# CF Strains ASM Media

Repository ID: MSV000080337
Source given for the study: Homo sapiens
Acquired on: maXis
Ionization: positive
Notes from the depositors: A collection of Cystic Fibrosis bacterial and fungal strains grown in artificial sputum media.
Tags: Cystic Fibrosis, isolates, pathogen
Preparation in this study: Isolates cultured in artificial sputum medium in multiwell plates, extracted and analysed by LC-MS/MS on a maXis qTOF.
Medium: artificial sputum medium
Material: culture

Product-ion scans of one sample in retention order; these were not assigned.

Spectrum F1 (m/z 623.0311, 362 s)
131.0040, 14; 218.0813, 14; 285.9573, 17; 289.9446, 13; 290.9318, 13; 291.9347, 20
310.9970, 19; 331.9543, 15; 332.9601, 15; 335.1712, 13; 341.1714, 14; 353.9520, 24
365.9795, 14; 368.0131, 14; 396.0055, 13; 413.9775, 19; 415.9753, 22; 416.0476, 13
455.9812, 24; 457.9793, 25; 473.3293, 13; 477.9933, 24; 510.6644, 14; 540.0041, 61
541.0048, 21; 558.0112, 52; 621.4143, 18; 623.0329, 100

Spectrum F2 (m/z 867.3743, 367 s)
110.0702, 5; 313.1051, 4; 437.1950, 12; 438.2040, 4; 453.1683, 100; 454.1709, 40
455.1623, 21; 456.1800, 6; 813.1283, 4

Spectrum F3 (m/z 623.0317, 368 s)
83.0607, 10; 123.9993, 14; 206.0662, 12; 210.1122, 10; 219.2043, 12; 247.9740, 11
295.0851, 11; 311.2543, 11; 311.9455, 10; 333.9494, 11; 351.9534, 12; 371.9900, 10
374.9672, 11; 393.9727, 16; 396.6548, 10; 397.6848, 10; 415.9688, 14; 416.9628, 11
437.1922, 28; 438.1936, 16; 475.9964, 14; 477.0129, 11; 477.8034, 12; 477.9865, 22
540.0051, 66; 541.0142, 10; 578.0399, 11; 623.0320, 100

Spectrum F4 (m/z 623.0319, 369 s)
124.9996, 12; 200.1538, 14; 207.9795, 18; 226.9778, 12; 274.9258, 19; 284.0177, 13
290.9201, 12; 324.1465, 12; 331.9450, 14; 332.9420, 12; 351.9535, 15; 354.9221, 13
358.2065, 12; 393.9760, 17; 394.9817, 14; 415.9832, 20; 437.1943, 13; 437.2327, 15
475.9885, 48; 477.2211, 12; 477.9860, 24; 479.9848, 12; 540.0060, 51; 540.0696, 12
558.0156, 27; 560.0190, 12; 621.0009, 15; 623.0315, 100

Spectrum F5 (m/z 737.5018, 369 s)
81.0690, 12; 100.9473, 10; 115.0726, 12; 116.0771, 12; 119.0908, 12; 136.0758, 9
159.0692, 10; 159.0942, 11; 184.0690, 20; 229.9817, 10; 317.2057, 11; 323.1600, 12
351.1944, 11; 353.2426, 11; 362.1450, 13; 380.9145, 9; 395.3255, 10; 406.2172, 9
415.0306, 9; 436.9210, 10; 437.1931, 62; 438.1933, 18; 466.9977, 11; 644.0141, 16
682.5166, 9; 689.3889, 10; 699.0627, 9; 737.4991, 100

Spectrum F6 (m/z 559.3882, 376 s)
113.0579, 6; 184.0746, 5; 189.8259, 5; 226.9679, 4; 228.1584, 5; 237.1052, 4
247.0763, 5; 254.8226, 6; 258.0440, 5; 270.1871, 14; 270.8048, 4; 271.1898, 9
272.2007, 100; 273.2014, 25; 274.2141, 5; 277.0889, 6; 278.8023, 7; 288.1952, 62
289.1982, 13; 294.1772, 5; 336.9839, 5; 362.9171, 4; 366.8737, 7; 372.7377, 4
375.8798, 5; 417.1146, 7; 434.2740, 5; 446.9753, 5

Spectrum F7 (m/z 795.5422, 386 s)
83.0823, 11; 117.0944, 9; 132.0823, 9; 133.9278, 8; 151.0033, 8; 184.0721, 10
233.1700, 8; 289.1021, 13; 309.3107, 8; 325.0817, 9; 448.2244, 8; 459.8938, 9
509.1831, 8; 525.2542, 8; 551.3799, 10; 563.5027, 10; 571.2823, 9; 587.1653, 8
608.0702, 9; 617.2756, 12; 638.6304, 8; 643.3713, 9; 685.3861, 8; 687.0159, 8
737.4543, 10; 758.8930, 12; 793.7510, 10; 795.5464, 100

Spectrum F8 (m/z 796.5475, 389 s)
80.9473, 16; 135.1221, 27; 165.0255, 13; 237.0837, 20; 260.1622, 20; 279.9651, 14
323.2634, 18; 328.1856, 17; 371.1685, 20; 389.0502, 23; 393.2608, 14; 414.2693, 16
446.1602, 22; 479.2074, 25; 493.1187, 18; 512.2872, 15; 522.2560, 14; 542.9913, 18
543.3759, 19; 643.3257, 15; 650.9413, 14; 685.1101, 14; 705.1724, 22; 711.0280, 15
754.0160, 13; 760.0542, 23; 792.9781, 21; 796.5466, 100

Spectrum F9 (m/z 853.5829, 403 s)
101.0632, 12; 146.9782, 19; 157.1197, 15; 169.0205, 27; 176.1389, 12; 215.0188, 12
225.1450, 12; 253.2577, 14; 279.9987, 16; 299.2563, 13; 300.2604, 12; 319.2236, 14
382.0601, 11; 383.1877, 12; 459.2495, 32; 477.2518, 16; 505.1546, 16; 518.3243, 18
520.3233, 13; 524.2529, 13; 650.0143, 12; 794.6202, 13; 810.9761, 19; 813.0551, 13
816.0449, 13; 837.6971, 14; 850.6749, 13; 853.5812, 100

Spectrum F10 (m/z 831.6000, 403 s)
104.1073, 19; 117.0900, 84; 124.9997, 18; 159.1370, 20; 173.1180, 15; 175.1322, 26
184.0753, 100; 184.1047, 28; 185.0758, 25; 189.0928, 16; 233.1757, 16; 237.1115, 13
263.2303, 17; 264.2634, 18; 285.2471, 17; 299.2727, 14; 300.1606, 19; 302.1303, 17
371.1471, 14; 431.1689, 19; 502.2948, 19; 518.3187, 57; 519.3192, 14; 553.4128, 20
608.2032, 16; 609.2478, 15; 626.9500, 14; 690.6478, 15

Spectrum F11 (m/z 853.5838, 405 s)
117.0923, 15; 163.0272, 12; 175.1351, 16; 176.1283, 11; 229.7407, 11; 243.2326, 13
297.2471, 10; 340.2067, 12; 351.9176, 13; 361.1963, 10; 363.3112, 14; 459.2560, 10
461.2422, 11; 480.2179, 10; 496.3779, 15; 518.3266, 17; 519.3154, 11; 548.1922, 12
570.2426, 14; 585.0482, 9; 639.3543, 11; 665.8560, 10; 690.1357, 12; 716.9990, 9
808.0065, 19; 820.4059, 12; 850.3499, 11; 853.5817, 100

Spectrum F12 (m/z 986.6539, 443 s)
101.1091, 13; 102.0587, 11; 239.0959, 12; 319.2224, 29; 341.3085, 43; 341.3615, 13
342.3127, 10; 350.2859, 9; 359.3171, 12; 395.3847, 9; 421.3109, 11; 437.1578, 14
464.3101, 60; 465.3128, 13; 479.1684, 11; 482.0097, 11; 482.3239, 100; 483.3281, 32
485.2315, 10; 487.4278, 9; 504.3093, 21; 529.2664, 10; 543.2880, 10; 546.3537, 12
549.2988, 11; 642.9377, 9; 771.2643, 13; 814.6308, 9

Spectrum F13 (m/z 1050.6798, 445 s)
104.1031, 5; 130.0863, 4; 136.0804, 5; 289.2170, 4; 317.0603, 4; 319.2374, 4
449.2433, 5; 488.3101, 5; 489.2594, 5; 524.3727, 13; 546.3517, 100; 546.6894, 5
547.3585, 25; 547.4100, 6; 548.3647, 5; 549.3069, 6; 550.3720, 5; 561.2938, 5
591.3439, 4; 1048.7452, 6

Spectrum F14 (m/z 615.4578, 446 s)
115.0854, 10; 144.0614, 12; 184.0748, 11; 202.1356, 12; 207.0059, 13; 217.1253, 9
242.2833, 9; 245.0369, 10; 267.9174, 9; 284.7819, 16; 288.8081, 10; 293.9862, 14
301.0252, 9; 318.2188, 9; 319.2255, 100; 320.1544, 9; 320.2256, 11; 321.2278, 15
322.9883, 12; 337.1012, 8; 345.2369, 14; 355.3354, 13; 379.1771, 9; 385.2719, 9
393.1859, 9; 430.2484, 9; 448.2916, 9; 487.2836, 9

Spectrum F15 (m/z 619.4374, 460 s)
89.0623, 21; 183.2128, 22; 204.9660, 18; 207.9537, 17; 211.0351, 18; 264.2657, 43
268.9402, 18; 269.9680, 17; 270.0007, 22; 289.9410, 19; 290.9257, 18; 292.2234, 22
311.1313, 18; 331.9479, 21; 345.1262, 18; 353.1341, 19; 391.9651, 20; 393.0717, 19
393.9725, 26; 467.1608, 17; 475.9971, 22; 477.9928, 28; 494.0021, 19; 527.1237, 19
540.0046, 100; 541.0111, 37; 558.0101, 48; 619.4443, 44

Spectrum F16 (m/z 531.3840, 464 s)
104.1094, 12; 105.0119, 13; 127.0146, 10; 134.8728, 11; 138.0588, 13; 153.1263, 12
227.1329, 8; 271.1127, 18; 277.2116, 13; 310.3432, 11; 311.2929, 10; 319.2307, 9
321.2441, 13; 341.3149, 14; 343.2199, 10; 360.3468, 12; 375.2945, 10; 415.2779, 9
429.3134, 9; 442.3857, 10; 460.3078, 11; 464.1714, 10; 473.3477, 8; 487.2965, 11
508.0717, 14; 524.0117, 11; 529.3126, 10; 531.3850, 100

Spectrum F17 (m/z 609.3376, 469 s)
115.0854, 7; 117.0729, 7; 126.0641, 7; 132.9863, 6; 146.1069, 8; 184.0731, 12
212.9946, 7; 241.2399, 6; 243.0619, 6; 247.1106, 7; 276.1499, 8; 312.2529, 6
313.2738, 7; 321.2366, 6; 341.3055, 7; 361.1657, 6; 364.1298, 6; 389.2816, 7
425.4090, 10; 467.3708, 10; 469.3939, 7; 470.3973, 6; 472.2530, 6; 511.1046, 7
512.4357, 7; 521.2980, 7; 570.6077, 8; 609.3377, 100

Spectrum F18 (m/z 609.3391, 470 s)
104.1032, 10; 125.0040, 10; 127.9144, 14; 139.1515, 11; 163.0728, 8; 184.0735, 10
241.1998, 11; 244.8689, 11; 274.1287, 9; 295.0370, 9; 298.2278, 10; 311.2470, 10
318.8043, 10; 319.1877, 9; 322.2439, 9; 341.2925, 13; 351.0713, 9; 353.2685, 10
388.1333, 9; 406.9064, 8; 408.7209, 10; 437.3531, 8; 467.3713, 9; 468.3688, 8
493.2645, 10; 560.7502, 11; 605.9152, 8; 609.3383, 100

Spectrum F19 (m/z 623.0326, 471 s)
100.9911, 20; 123.0139, 19; 125.0017, 15; 149.0724, 17; 184.0748, 16; 191.9571, 15
199.0275, 15; 200.9560, 19; 245.9433, 19; 264.2707, 33; 265.2722, 16; 288.9264, 18
294.7980, 16; 321.2436, 39; 322.2400, 26; 331.9541, 17; 413.9760, 19; 423.1775, 16
455.9906, 23; 473.9392, 18; 477.9854, 42; 539.5645, 18; 540.0056, 100; 558.0137, 19
619.4343, 33; 620.4249, 25; 620.4954, 18; 623.0278, 68

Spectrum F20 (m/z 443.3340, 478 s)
102.0929, 8; 108.9200, 8; 139.0743, 5; 140.9277, 7; 140.9938, 10; 142.1172, 6
148.0598, 5; 156.0625, 8; 161.1393, 5; 165.0691, 8; 168.0820, 8; 255.0577, 6
270.0434, 8; 272.1672, 7; 283.2646, 13; 284.2893, 5; 297.1820, 7; 301.2981, 8
310.2591, 10; 340.3277, 7; 341.3443, 6; 342.3217, 5; 343.2199, 6; 377.2572, 6
381.2523, 8; 424.4588, 6; 426.3694, 6; 443.3329, 100

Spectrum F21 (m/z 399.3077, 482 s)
92.0587, 6; 96.0881, 10; 119.0862, 9; 121.0684, 12; 157.0126, 12; 161.0965, 7
185.0770, 11; 209.0706, 7; 226.0707, 8; 237.1055, 8; 239.8560, 7; 248.9110, 11
254.0873, 5; 264.2667, 8; 267.0336, 11; 267.2220, 8; 284.2593, 8; 296.2885, 14
297.1548, 9; 305.2898, 11; 337.2070, 5; 343.2127, 7; 356.1143, 8; 359.2385, 8
395.3575, 5; 399.3071, 100

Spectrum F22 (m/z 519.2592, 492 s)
119.0883, 8; 138.0517, 7; 138.1288, 5; 153.0943, 8; 162.0743, 5; 251.0437, 6
263.2464, 5; 264.2666, 5; 268.8654, 5; 270.0597, 7; 277.2149, 6; 285.1715, 6
286.1761, 7; 307.1101, 10; 308.1200, 7; 319.1383, 9; 350.2304, 5; 363.1712, 11
364.1747, 7; 365.1850, 5; 371.1815, 6; 433.8933, 7; 474.3336, 6; 479.9959, 5
485.3195, 7; 498.0668, 7; 517.3549, 5; 519.2628, 100

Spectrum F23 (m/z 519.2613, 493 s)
111.0737, 10; 119.0819, 9; 164.9314, 7; 184.0697, 8; 197.0501, 6; 222.1545, 7
230.0845, 7; 246.1059, 7; 252.0522, 8; 254.1444, 6; 269.0547, 7; 285.0811, 6
307.1103, 11; 308.1105, 6; 309.1172, 6; 313.2673, 6; 335.2643, 7; 363.1720, 13
364.1761, 11; 371.1664, 6; 388.4004, 9; 404.2928, 6; 407.2560, 6; 415.0230, 6
447.7286, 7; 455.2809, 9; 463.3797, 8; 519.2581, 100

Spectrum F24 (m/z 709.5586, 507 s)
184.0719, 5; 353.2668, 100; 354.2701, 20; 379.2812, 88; 380.2852, 25

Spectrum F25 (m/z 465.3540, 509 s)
85.0625, 15; 89.0586, 12; 102.0970, 10; 107.0896, 10; 124.9974, 12; 151.0352, 10
166.9850, 10; 182.1004, 10; 184.0803, 10; 189.0326, 11; 200.0611, 10; 212.0573, 11
281.1807, 12; 289.1395, 11; 289.1733, 15; 295.2148, 10; 308.3328, 17; 311.2957, 52
312.3008, 14; 318.7336, 13; 333.1998, 15; 340.3167, 12; 353.2299, 16; 368.3499, 58
369.3514, 18; 404.2965, 10; 463.2937, 10; 465.3576, 100

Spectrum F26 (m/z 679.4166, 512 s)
157.1070, 5; 184.0732, 11; 186.0813, 6; 264.2657, 8; 296.2982, 5; 321.2360, 6
323.1840, 6; 325.2095, 5; 340.3163, 7; 347.2120, 5; 353.2641, 16; 379.2807, 12
413.2221, 6; 440.2053, 5; 495.2542, 18; 496.2667, 5; 528.2880, 7; 535.4858, 8
536.4705, 6; 537.5253, 7; 551.3180, 10; 581.5093, 5; 608.3943, 6; 629.3156, 6
663.4507, 5; 664.4548, 6; 677.3964, 15; 679.4173, 100

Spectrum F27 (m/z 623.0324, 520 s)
86.0971, 28; 93.0685, 28; 105.0730, 35; 111.1155, 33; 117.0904, 52; 118.0904, 33
202.1047, 28; 225.9659, 26; 264.2669, 100; 265.1624, 27; 291.9451, 27; 291.9722, 30
311.2998, 28; 311.9596, 27; 353.9566, 28; 361.7103, 35; 393.9737, 39; 415.9885, 36
435.9162, 28; 455.9915, 43; 475.9947, 34; 477.9814, 30; 540.0026, 90; 558.0177, 28
602.0222, 32; 619.6194, 32; 620.4970, 36; 623.0305, 69

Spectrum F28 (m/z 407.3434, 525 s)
95.0718, 10; 96.1038, 9; 148.1254, 6; 165.0081, 5; 182.0863, 6; 183.0895, 19
184.0736, 32; 185.0123, 7; 185.0775, 9; 190.9290, 4; 191.0691, 7; 195.0924, 14
223.0564, 5; 251.1556, 7; 262.1418, 7; 264.2666, 14; 265.2680, 7; 288.3260, 4
305.3075, 7; 307.1372, 6; 307.2243, 6; 316.2229, 5; 335.2500, 6; 349.1753, 8
362.1761, 7; 364.3926, 5; 368.2314, 5; 407.3425, 100

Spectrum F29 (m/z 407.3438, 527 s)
53.0517, 7; 125.0024, 15; 131.0043, 6; 134.0961, 7; 149.0267, 4; 169.0776, 4
182.0818, 11; 184.0729, 31; 195.0935, 4; 210.0377, 7; 215.1270, 5; 250.1893, 5
251.1902, 7; 257.9648, 5; 261.1674, 6; 263.1726, 4; 264.2695, 13; 265.2632, 4
266.2841, 4; 283.0175, 7; 336.1059, 4; 338.2851, 4; 349.2495, 4; 353.1835, 6
364.0169, 7; 389.3533, 5; 405.3451, 6; 407.3435, 100

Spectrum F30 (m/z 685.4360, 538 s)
99.0806, 4; 125.0197, 3; 153.0574, 3; 184.0696, 12; 187.9410, 3; 227.1299, 3
229.1356, 3; 236.1605, 4; 253.2039, 4; 259.1535, 3; 260.1670, 3; 265.1852, 4
282.1316, 3; 339.1553, 4; 352.2162, 3; 383.2695, 3; 395.3772, 3; 440.2033, 4
496.2541, 4; 499.3776, 4; 515.2753, 3; 523.2158, 3; 552.3287, 3; 608.3897, 3
669.3129, 3; 671.5107, 4; 683.2964, 3; 685.4335, 100

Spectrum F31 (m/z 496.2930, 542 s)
140.0679, 12; 156.1418, 13; 183.1375, 8; 205.2023, 9; 213.0585, 7; 263.1559, 10
270.3111, 8; 286.7949, 10; 292.1215, 7; 329.2273, 8; 364.2019, 8; 381.2946, 7
382.2579, 7; 391.2999, 11; 395.3569, 7; 419.2487, 8; 420.2485, 8; 422.8382, 7
432.3581, 9; 448.1823, 11; 448.2622, 8; 452.4131, 7; 454.2951, 15; 471.4413, 10
493.3713, 7; 493.5427, 10; 494.5646, 14; 496.2936, 100

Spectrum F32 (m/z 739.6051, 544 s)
120.9668, 7; 146.9798, 8; 184.0731, 66; 185.0759, 13; 186.0798, 10; 331.1890, 4
381.2971, 100; 382.2992, 21; 558.4813, 5; 559.4823, 8; 595.4508, 4; 599.5158, 8
682.4799, 10; 735.5771, 5; 737.4948, 4

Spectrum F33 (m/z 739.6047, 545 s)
120.9670, 10; 141.0858, 6; 164.0099, 8; 177.7943, 6; 184.0734, 100; 185.0756, 23
186.0797, 13; 272.2069, 6; 289.1936, 5; 337.2725, 8; 359.0235, 6; 360.3279, 6
379.3412, 6; 381.2998, 34; 381.3571, 8; 382.3033, 10; 409.2559, 6; 543.3626, 6
558.4847, 13; 599.5038, 6; 601.5200, 12; 603.5278, 7; 682.4801, 24; 684.4918, 10
735.5635, 7; 736.5284, 6; 736.5679, 7; 737.5112, 6

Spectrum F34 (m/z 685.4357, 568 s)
101.0793, 4; 159.0921, 4; 161.1345, 4; 177.1163, 4; 184.0773, 10; 185.0799, 3
203.1322, 4; 214.0961, 5; 257.1322, 4; 259.1283, 5; 261.1674, 4; 292.2887, 4
309.2310, 5; 319.2228, 4; 335.0098, 4; 351.2026, 4; 388.2206, 4; 439.3520, 4
492.3391, 4; 547.0349, 4; 552.3558, 4; 552.4368, 4; 588.4584, 4; 627.5882, 5
646.9325, 4; 658.3688, 4; 682.6376, 4; 685.4362, 100

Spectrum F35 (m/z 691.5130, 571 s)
99.1143, 17; 127.1066, 14; 161.1293, 20; 165.1331, 19; 167.0982, 14; 177.1641, 18
184.0729, 44; 205.1286, 18; 211.2232, 16; 243.2948, 17; 270.1743, 22; 278.2321, 17
309.2800, 17; 311.2822, 15; 325.3224, 16; 336.2405, 16; 409.2506, 19; 505.3381, 15
518.4028, 14; 551.5044, 24; 552.5165, 20; 659.4654, 15; 687.4288, 27; 688.4584, 20
688.6172, 20; 689.4894, 59; 689.6320, 18; 691.5132, 100

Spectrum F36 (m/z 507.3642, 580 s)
86.0934, 6; 135.0829, 7; 137.0609, 5; 140.0630, 6; 145.1212, 6; 157.1322, 5
163.1465, 6; 174.1474, 7; 178.0276, 7; 179.1273, 6; 195.0980, 35; 195.1320, 7
197.9998, 5; 224.2004, 5; 235.8429, 6; 239.2361, 6; 251.1307, 10; 256.2623, 5
269.1654, 5; 314.2768, 7; 335.2518, 8; 462.4641, 5; 463.3514, 6; 469.3636, 5
470.3805, 6; 505.2885, 6; 505.3422, 10; 507.3632, 100

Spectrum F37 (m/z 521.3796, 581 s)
95.0910, 13; 107.0854, 13; 111.1154, 12; 116.0706, 13; 135.1152, 12; 178.0513, 12
194.1945, 11; 201.1139, 12; 202.1300, 11; 203.0949, 11; 209.1169, 15; 211.1362, 13
219.0306, 16; 240.2684, 10; 260.1559, 13; 311.3383, 11; 339.2282, 12; 352.3613, 12
367.2127, 10; 367.3288, 11; 375.1556, 12; 398.3746, 11; 405.2921, 11; 435.3020, 10
503.3151, 11; 504.3637, 12; 519.3865, 11; 521.3814, 100

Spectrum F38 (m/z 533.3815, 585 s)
110.1037, 12; 118.0862, 13; 173.1260, 12; 174.0688, 15; 191.0936, 12; 194.1172, 12
196.1275, 12; 197.7819, 15; 206.1120, 11; 222.0123, 12; 222.1219, 17; 251.0419, 11
251.1270, 12; 252.2608, 12; 269.7040, 11; 307.1335, 14; 326.2948, 16; 361.1475, 13
361.1890, 30; 362.2136, 14; 386.3385, 15; 408.7899, 12; 417.2574, 11; 431.2517, 11
455.1197, 12; 502.3886, 11; 531.4417, 13; 533.3757, 100

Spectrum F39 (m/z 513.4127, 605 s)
91.0430, 8; 121.1034, 10; 127.1468, 7; 149.1333, 6; 161.0207, 5; 219.1720, 8
224.1290, 9; 266.7964, 5; 283.2629, 5; 293.0636, 6; 318.7893, 7; 336.7945, 6
347.3532, 6; 363.1825, 6; 363.7926, 6; 377.2649, 6; 397.3598, 7; 397.8037, 7
438.3310, 6; 453.3188, 5; 454.3817, 6; 469.2516, 7; 469.3119, 10; 477.7817, 5
503.3734, 8; 510.4088, 6; 511.4223, 6; 513.4108, 100

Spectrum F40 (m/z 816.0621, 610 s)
117.0882, 29; 137.0516, 17; 157.1247, 14; 167.1110, 15; 184.0733, 100; 185.0681, 22
186.1264, 46; 200.1216, 17; 208.0021, 14; 215.1471, 15; 244.1600, 14; 247.8270, 15
251.1206, 15; 260.2173, 14; 264.2781, 15; 273.1826, 13; 292.2271, 13; 314.2284, 17
331.7319, 18; 425.3604, 14; 476.3316, 14; 633.6391, 14; 662.4444, 16; 757.5746, 13
813.6060, 33; 813.6744, 18; 814.5430, 13; 816.0587, 44

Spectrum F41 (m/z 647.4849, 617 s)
97.1001, 14; 111.0841, 12; 144.9800, 13; 176.1363, 12; 184.0765, 12; 190.8271, 14
211.2145, 13; 242.2868, 13; 249.8434, 13; 252.2708, 24; 262.2557, 13; 263.2579, 14
264.2702, 100; 265.2715, 27; 281.1876, 12; 282.2811, 51; 283.2828, 12; 309.2049, 12
313.2713, 13; 317.2521, 13; 338.8224, 11; 339.2933, 14; 391.2363, 12; 449.3536, 13
612.6204, 12; 620.6350, 12; 645.4752, 26; 647.4863, 69

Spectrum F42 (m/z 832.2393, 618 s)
110.8454, 14; 146.9813, 9; 147.0626, 11; 149.0452, 16; 157.1198, 12; 175.1353, 11
184.0727, 100; 185.0771, 14; 221.0849, 20; 264.2684, 10; 281.0503, 17; 295.0989, 13
299.0597, 28; 300.0677, 16; 305.1683, 10; 342.0390, 9; 355.0687, 46; 356.0679, 23
357.0583, 13; 357.2745, 9; 359.0345, 12; 416.0592, 17; 429.0872, 19; 507.0734, 10
576.4929, 12; 648.6420, 12; 673.5421, 9; 689.6553, 11

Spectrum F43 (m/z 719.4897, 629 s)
94.0472, 18; 110.1516, 21; 157.1241, 30; 175.1325, 26; 177.1215, 25; 184.0723, 81
233.1771, 24; 234.7361, 20; 242.2818, 25; 251.1552, 18; 260.1608, 26; 264.1858, 21
320.2971, 21; 353.2203, 20; 367.2854, 19; 397.2766, 18; 575.5020, 27; 576.5058, 18
577.5178, 100; 578.5167, 56; 579.5243, 19; 603.2422, 21; 604.5172, 21; 605.5600, 30
643.4525, 19; 699.7623, 21; 717.5234, 22; 719.5003, 49

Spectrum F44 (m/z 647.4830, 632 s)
117.0794, 14; 139.0813, 12; 204.1389, 13; 223.1302, 15; 252.2661, 13; 262.2503, 54
264.2675, 100; 265.2143, 13; 265.2736, 28; 266.2804, 14; 275.0414, 15; 282.1082, 13
282.2787, 35; 293.2066, 20; 300.2914, 13; 337.2354, 20; 373.3177, 13; 389.2507, 14
391.2368, 25; 394.2593, 18; 536.3882, 13; 537.4753, 13; 582.6066, 12; 613.4747, 15
624.2153, 14; 644.6005, 12; 645.4742, 21; 647.4825, 79

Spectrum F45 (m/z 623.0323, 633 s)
93.0723, 10; 94.0761, 10; 123.1133, 10; 147.1156, 11; 207.2178, 14; 229.1596, 10
229.9879, 10; 264.2670, 100; 264.3030, 15; 265.2734, 14; 266.2849, 12; 282.2823, 10
291.9468, 11; 300.2864, 11; 352.0258, 10; 373.9645, 10; 393.9673, 15; 475.9962, 18
477.9878, 14; 540.0062, 11; 541.0063, 14; 573.3562, 14; 619.3615, 20; 619.4236, 11
620.2758, 10; 620.5505, 11; 621.3932, 14; 623.0303, 39

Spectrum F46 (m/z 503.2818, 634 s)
123.0911, 15; 136.0596, 19; 159.1217, 18; 165.1635, 14; 183.0621, 14; 237.1880, 20
253.9855, 13; 311.2786, 13; 331.1996, 16; 344.2958, 13; 350.1892, 13; 353.2686, 11
362.3151, 14; 379.2943, 13; 383.2807, 11; 385.3500, 17; 399.2280, 11; 399.2558, 16
420.3525, 12; 442.3308, 14; 457.2816, 11; 458.3264, 13; 458.3774, 17; 487.2346, 12
501.3012, 13; 501.3462, 15; 501.4186, 16; 503.2761, 100

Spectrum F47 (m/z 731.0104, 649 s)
117.0952, 11; 118.0946, 8; 157.1213, 24; 179.1404, 8; 184.0734, 100; 184.1044, 10
185.0755, 9; 215.1590, 12; 216.1773, 8; 225.1298, 10; 235.1593, 9; 253.2510, 10
260.1686, 8; 280.1946, 11; 339.3306, 9; 405.2279, 9; 522.6241, 8; 537.4792, 11
556.9859, 10; 560.4912, 8; 565.0419, 9; 591.5439, 10; 599.5367, 8; 615.4931, 17
616.4958, 14; 669.4765, 9; 687.4550, 12; 726.0971, 10

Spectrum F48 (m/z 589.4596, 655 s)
68.9848, 9; 91.0753, 11; 150.0865, 9; 191.1843, 10; 237.0688, 8; 250.9506, 11
308.1061, 8; 310.3066, 8; 313.2039, 10; 321.1587, 8; 353.0150, 10; 388.3533, 9
399.3914, 8; 458.5569, 10; 460.3422, 9; 473.1397, 9; 481.3123, 8; 502.5935, 8
558.2261, 9; 563.4704, 9; 573.3279, 8; 573.4565, 11; 586.4727, 9; 587.4070, 10
587.4600, 11; 587.4937, 12; 587.5463, 100; 587.7106, 8

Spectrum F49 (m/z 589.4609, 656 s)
137.1052, 12; 149.1334, 15; 195.0073, 8; 195.1017, 11; 239.2316, 10; 258.9810, 10
261.2315, 14; 264.2636, 11; 273.1723, 9; 282.2755, 12; 283.2047, 8; 284.2695, 9
305.2830, 9; 310.3434, 11; 327.3451, 13; 331.1996, 12; 345.2044, 12; 347.2063, 11
474.2648, 10; 534.4018, 12; 546.4257, 8; 546.9835, 9; 547.3601, 11; 550.3919, 12
568.4741, 9; 587.3183, 12; 587.5487, 100; 587.6741, 10

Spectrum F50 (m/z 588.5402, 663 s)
87.0441, 20; 151.1110, 18; 170.0896, 19; 175.1325, 20; 176.1494, 22; 229.1927, 24
256.2623, 20; 261.2262, 19; 264.2688, 44; 280.2549, 23; 311.3139, 19; 312.2898, 19
312.3284, 27; 313.2073, 20; 323.7465, 18; 324.7738, 20; 331.2200, 29; 355.1695, 21
386.7526, 25; 488.4689, 20; 507.0059, 19; 539.3434, 18; 543.3395, 20; 585.4331, 20
585.4856, 19; 585.6207, 20; 586.5820, 24; 588.5440, 100

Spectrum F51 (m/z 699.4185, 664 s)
87.0515, 10; 88.0447, 9; 119.0840, 9; 157.1521, 11; 184.0733, 89; 228.1526, 10
252.2791, 11; 285.1950, 9; 286.1862, 12; 336.2876, 12; 353.1456, 10; 362.9969, 11
369.2500, 12; 419.2369, 9; 419.2776, 9; 422.3523, 11; 447.2868, 11; 516.8693, 10
552.3611, 9; 589.3118, 15; 589.5430, 10; 615.0267, 12; 625.4033, 10; 641.4724, 9
645.3657, 9; 647.3917, 10; 679.4631, 12; 699.4102, 100
